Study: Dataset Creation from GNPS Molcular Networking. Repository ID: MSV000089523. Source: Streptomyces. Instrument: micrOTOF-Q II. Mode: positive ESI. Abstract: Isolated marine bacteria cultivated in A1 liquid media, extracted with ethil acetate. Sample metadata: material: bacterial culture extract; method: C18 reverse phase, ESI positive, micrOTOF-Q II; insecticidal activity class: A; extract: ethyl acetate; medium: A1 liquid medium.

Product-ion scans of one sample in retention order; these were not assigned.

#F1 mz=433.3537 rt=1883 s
(105.0711 27)
(277.2106 15)
(278.1025 15)
(283.2622 73)
(284.2744 15)
(295.2332 16)
(351.1881 24)
(365.3011 36)
(392.2107 20)
(397.3154 16)
(415.2512 35)
(417.3465 15)
(431.3350 100)
(433.3578 90)

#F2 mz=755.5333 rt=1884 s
(265.1616 27)
(341.7807 21)
(357.3320 31)
(363.7967 20)
(441.2710 24)
(569.3527 26)
(583.4508 37)
(737.5162 17)
(739.5350 40)
(741.5632 56)
(742.5556 33)
(747.5145 24)
(752.5420 77)
(753.5266 100)

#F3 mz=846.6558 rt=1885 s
(105.0386 14)
(117.0929 15)
(130.1541 18)
(149.0579 17)
(310.1858 15)
(398.3096 17)
(463.3643 15)
(525.3671 13)
(542.1530 16)
(643.7818 20)
(829.6415 13)
(830.6105 56)
(831.6316 26)
(846.6506 100)

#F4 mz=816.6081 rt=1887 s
(115.0705 3)
(129.0885 27)
(130.0920 7)
(133.0864 2)
(301.2737 5)
(356.2802 3)
(369.3905 3)
(394.3037 2)
(551.4933 3)
(799.5685 3)
(800.5900 6)
(803.5695 3)
(813.4324 2)
(816.6001 100)

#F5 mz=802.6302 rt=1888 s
(133.0837 66)
(269.1684 23)
(341.3347 41)
(343.7484 22)
(355.2027 27)
(365.7415 27)
(481.3493 37)
(539.3896 35)
(591.3537 24)
(785.5933 100)
(786.6214 51)
(787.5773 55)
(788.5978 23)
(789.5387 26)

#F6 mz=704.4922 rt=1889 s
(105.0321 21)
(106.0353 1)
(149.0609 17)
(150.0602 1)
(281.1362 2)
(301.2655 2)
(311.3048 2)
(503.2969 2)
(685.4966 4)
(686.5118 2)
(687.4844 3)
(688.4825 1)
(702.5272 10)
(704.4928 100)

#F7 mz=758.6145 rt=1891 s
(117.0934 13)
(283.2672 19)
(291.2248 14)
(353.2108 21)
(437.3281 11)
(503.3120 26)
(583.4419 23)
(739.5580 18)
(740.5585 11)
(741.5660 86)
(742.5782 36)
(743.5604 24)
(745.5364 18)
(756.5770 100)

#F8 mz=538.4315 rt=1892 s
(101.0572 6)
(115.0741 100)
(116.0802 3)
(283.1714 3)
(353.2126 2)
(519.4304 3)
(521.4150 4)
(535.5944 2)
(536.6069 30)
(538.4288 36)

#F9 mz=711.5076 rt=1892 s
(265.1594 21)
(309.1895 26)
(313.3133 38)
(357.3313 38)
(459.2776 38)
(539.4164 17)
(540.4050 17)
(695.5219 21)
(697.5342 100)
(702.9916 28)
(703.4895 23)
(708.5103 44)
(709.5173 46)
(711.5121 55)

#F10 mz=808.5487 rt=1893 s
(109.0950 17)
(121.0261 11)
(299.2441 8)
(315.2928 7)
(325.1153 8)
(369.3588 12)
(431.3353 8)
(433.3328 9)
(473.2382 7)
(551.5159 9)
(626.4422 7)
(791.4944 13)
(792.5309 8)
(808.5436 100)

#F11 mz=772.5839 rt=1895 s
(115.0749 2)
(117.0900 1)
(129.0907 17)
(130.0930 1)
(133.0995 1)
(167.9678 1)
(309.2778 1)
(341.3347 1)
(363.2947 1)
(755.5605 4)
(756.5688 2)
(757.5412 2)
(765.8366 5)
(772.5771 100)

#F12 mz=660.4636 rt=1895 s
(105.0305 28)
(106.0338 3)
(149.0597 22)
(281.1379 2)
(301.2715 1)
(351.1909 3)
(459.2763 2)
(475.2561 2)
(641.4819 3)
(642.4929 1)
(643.4526 4)
(644.4412 2)
(658.5060 8)
(660.4666 100)
